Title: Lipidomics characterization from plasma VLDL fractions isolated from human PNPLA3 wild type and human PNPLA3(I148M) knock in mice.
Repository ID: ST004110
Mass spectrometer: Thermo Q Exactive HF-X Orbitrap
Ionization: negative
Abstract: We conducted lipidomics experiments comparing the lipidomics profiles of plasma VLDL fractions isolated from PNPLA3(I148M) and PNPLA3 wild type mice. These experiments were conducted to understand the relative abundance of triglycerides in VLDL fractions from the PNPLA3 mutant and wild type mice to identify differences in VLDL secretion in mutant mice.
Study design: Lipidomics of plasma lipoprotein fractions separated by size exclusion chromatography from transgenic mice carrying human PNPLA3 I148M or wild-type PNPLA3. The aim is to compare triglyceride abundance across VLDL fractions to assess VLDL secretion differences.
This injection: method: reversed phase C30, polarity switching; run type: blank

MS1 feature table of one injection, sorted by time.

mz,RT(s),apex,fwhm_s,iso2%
801.8080,1379,1.4e5,6,-
558.5025,1379,1.3e5,6,-
1143.9616,1380,2.5e5,102,-
455.1517,1380,2.5e5,56,-
249.1741,1380,1.9e5,13,-
934.9256,1380,1.8e5,12,-
987.0326,1380,1.5e5,16,-
952.9394,1380,1.4e5,5,-
653.6373,1380,1.4e5,10,-
249.1169,1380,1.4e5,25,-
829.8391,1380,1.3e5,14,-
805.8002,1380,1.3e5,5,-
248.7755,1381,2.4e5,74,-
224.8429,1381,2.1e5,5,-
586.5347,1381,1.8e5,33,-
384.0836,1381,1.8e5,27,-
704.7382,1381,1.8e5,5,-
269.1399,1381,1.5e5,6,-
285.9674,1381,1.5e5,11,-
722.7134,1381,1.4e5,4,-
817.7769,1381,1.3e5,9,-
715.6147,1382,1.8e5,10,-
830.8808,1382,1.4e5,6,-
399.1506,1382,1.1e5,5,-
685.5901,1382,1.1e5,4,-
637.5949,1382,2.5e5,48,-
1020.0331,1382,2.0e5,25,-
1011.8721,1382,1.6e5,14,-
1467.9755,1382,1.6e5,6,-
923.9037,1383,1.8e5,7,-
241.0942,1383,1.8e5,5,-
218.0780,1383,1.6e5,16,-
238.9318,1384,2.2e5,244,-
656.8863,1384,1.9e5,43,-
506.8723,1384,1.7e5,29,-
315.0819,1384,1.3e5,10,-
638.6210,1384,1.3e5,9,-
294.1794,1386,1.8e5,36,-
286.0270,1386,1.6e5,5,-
541.4619,1386,1.1e5,11,-
707.7240,1386,1.1e5,4,-
310.9312,1387,2.2e5,80,-
993.0065,1387,1.8e5,68,-
287.0695,1387,1.7e5,15,-
1171.9926,1388,2.8e5,127,-
249.2130,1388,2.1e5,11,-
554.5262,1388,1.4e5,7,-
472.9109,1388,1.3e5,7,-
1238.1293,1388,1.7e5,22,-
344.0909,1388,1.5e5,17,-
213.0990,1388,1.3e5,8,-
833.8307,1388,1.2e5,9,-
775.7133,1389,2.2e5,57,-
1100.9771,1389,1.8e5,16,-
374.9071,1389,1.8e5,18,-
384.9491,1389,1.6e5,31,-
727.6490,1389,1.5e5,16,-
679.6906,1389,1.3e5,12,-
490.9622,1389,1.2e5,8,-
1173.9971,1390,1.8e5,12,-
857.9085,1390,1.7e5,10,-
358.0865,1390,1.5e5,6,-
798.6074,1390,1.4e5,5,-
399.9601,1390,1.2e5,10,-
802.8490,1391,1.9e5,7,-
767.7481,1391,1.8e5,11,-
204.9701,1391,1.8e5,25,-
442.8946,1391,1.7e5,16,-
816.8650,1391,1.7e5,16,-
923.9039,1391,1.7e5,4,-
639.5618,1391,1.5e5,7,-
1021.0390,1391,1.4e5,8,-
1202.0263,1392,2.5e5,10,-
906.8944,1392,2.1e5,8,-
1014.0603,1392,2.0e5,8,-
1011.8723,1392,1.9e5,83,-
440.4195,1392,1.9e5,45,-
278.1109,1392,1.8e5,26,-
458.8950,1392,1.6e5,30,-
777.7693,1392,1.6e5,9,-
739.7175,1392,1.5e5,4,-
581.5127,1392,1.5e5,17,-
378.9184,1392,1.4e5,4,-
722.7134,1392,1.4e5,9,-
1266.1592,1392,1.4e5,6,-
853.8506,1392,1.3e5,8,-
763.6058,1392,1.3e5,11,-
498.4432,1392,1.2e5,8,-
745.7823,1393,2.5e5,61,-
774.8171,1393,1.6e5,30,-
229.0503,1393,1.4e5,29,-
1733.9448,1393,1.3e5,12,-
224.8434,1394,2.3e5,9,-
610.5678,1394,2.0e5,20,-
386.1298,1394,1.5e5,7,-
226.9656,1394,1.2e5,12,-
693.6547,1394,1.2e5,9,-
373.2948,1394,1.6e5,10,-
284.9427,1394,1.5e5,11,-
400.1091,1394,1.4e5,11,-
1065.9961,1394,1.2e5,11,-
314.1090,1395,1.6e5,43,-
595.5295,1395,1.4e5,17,-
801.8082,1395,1.3e5,12,-
426.4042,1395,1.3e5,7,-
466.9447,1395,1.3e5,12,-
472.9365,1396,2.1e5,17,-
933.9252,1396,2.1e5,14,-
961.9546,1396,1.7e5,11,-
206.9722,1397,2.3e5,79,-
233.9308,1397,2.1e5,29,-
329.1583,1397,1.5e5,10,-
639.6242,1397,1.5e5,9,-
250.1595,1397,1.3e5,7,-
333.9386,1397,1.1e5,10,-
744.5996,1398,2.0e5,36,-
837.8184,1398,2.0e5,35,-
614.5663,1398,1.8e5,9,-
383.3536,1398,1.7e5,3,-
286.0271,1398,1.5e5,10,-
490.9629,1398,1.4e5,20,-
527.4919,1398,1.3e5,8,-
803.7451,1398,1.3e5,5,-
625.6056,1398,1.1e5,7,-
384.0830,1399,2.0e5,12,-
249.1744,1399,2.0e5,16,-
989.9861,1399,1.5e5,5,-
267.0105,1400,1.3e5,21,-
805.7995,1401,1.8e5,6,-
345.2635,1401,1.6e5,15,-
442.8946,1401,1.6e5,9,-
469.4267,1401,1.5e5,16,-
1238.1296,1401,1.4e5,6,-
470.9137,1401,1.2e5,10,-
681.6690,1401,1.4e5,8,-
695.6900,1401,1.3e5,3,-
216.1179,1402,2.2e5,55,-
794.7691,1402,1.7e5,13,-
1048.0671,1402,1.6e5,6,-
871.9243,1402,1.5e5,9,-
693.7074,1402,1.3e5,8,-
1064.0601,1402,1.1e5,9,-
710.6480,1403,2.2e5,12,-
903.9126,1403,2.2e5,49,-
399.9601,1403,1.9e5,61,-
823.8121,1403,1.8e5,68,-
386.1300,1403,1.8e5,11,-
247.9800,1403,1.5e5,23,-
522.9120,1404,1.5e5,22,-
1012.8756,1404,1.5e5,18,-
460.8925,1404,1.1e5,9,-
1100.9773,1405,1.7e5,9,-
694.6828,1405,1.7e5,10,-
227.0282,1405,1.5e5,10,-
284.9427,1405,1.4e5,4,-
757.6485,1406,1.6e5,36,-
980.9692,1406,1.4e5,16,-
1239.1322,1406,1.4e5,15,-
830.8800,1406,1.2e5,9,-
1018.0178,1407,1.4e5,5,-
932.9496,1407,1.3e5,9,-
257.1255,1407,1.1e5,5,-
507.2079,1408,2.9e5,121,-
224.8437,1408,2.4e5,14,-
876.8854,1408,2.0e5,102,-
987.0327,1408,2.0e5,26,-
375.1524,1408,1.6e5,9,-
1042.0931,1408,1.5e5,16,-
250.1594,1408,1.4e5,35,-
526.4546,1408,1.4e5,26,-
506.8727,1408,1.9e5,23,-
294.1794,1408,1.7e5,19,-
556.8711,1408,1.4e5,14,-
1229.0572,1409,2.2e5,117,-
249.1178,1409,1.5e5,30,-
315.1426,1410,1.7e5,16,-
426.4044,1410,1.7e5,12,-
763.6058,1410,1.6e5,23,-
285.9675,1410,1.6e5,37,-
653.6373,1410,1.5e5,15,-
353.9549,1411,2.8e5,91,-
236.1055,1411,2.2e5,167,-
378.9187,1411,1.4e5,11,-
317.2320,1411,1.4e5,19,-
344.0910,1411,1.3e5,10,-
301.5244,1411,1.1e5,10,-
809.7870,1412,1.9e5,94,-
816.8647,1412,1.5e5,5,-
715.6142,1413,1.8e5,19,-
718.7543,1413,1.7e5,22,-
246.9775,1414,1.9e5,68,-
802.8491,1414,1.7e5,10,-
274.9768,1414,1.6e5,36,-
483.4249,1414,1.6e5,28,-
1256.0866,1414,1.5e5,26,-
262.9764,1414,1.5e5,11,-
679.6911,1414,1.4e5,14,-
244.1066,1414,1.3e5,20,-
1467.9760,1414,1.3e5,8,-
558.5029,1415,1.6e5,38,-
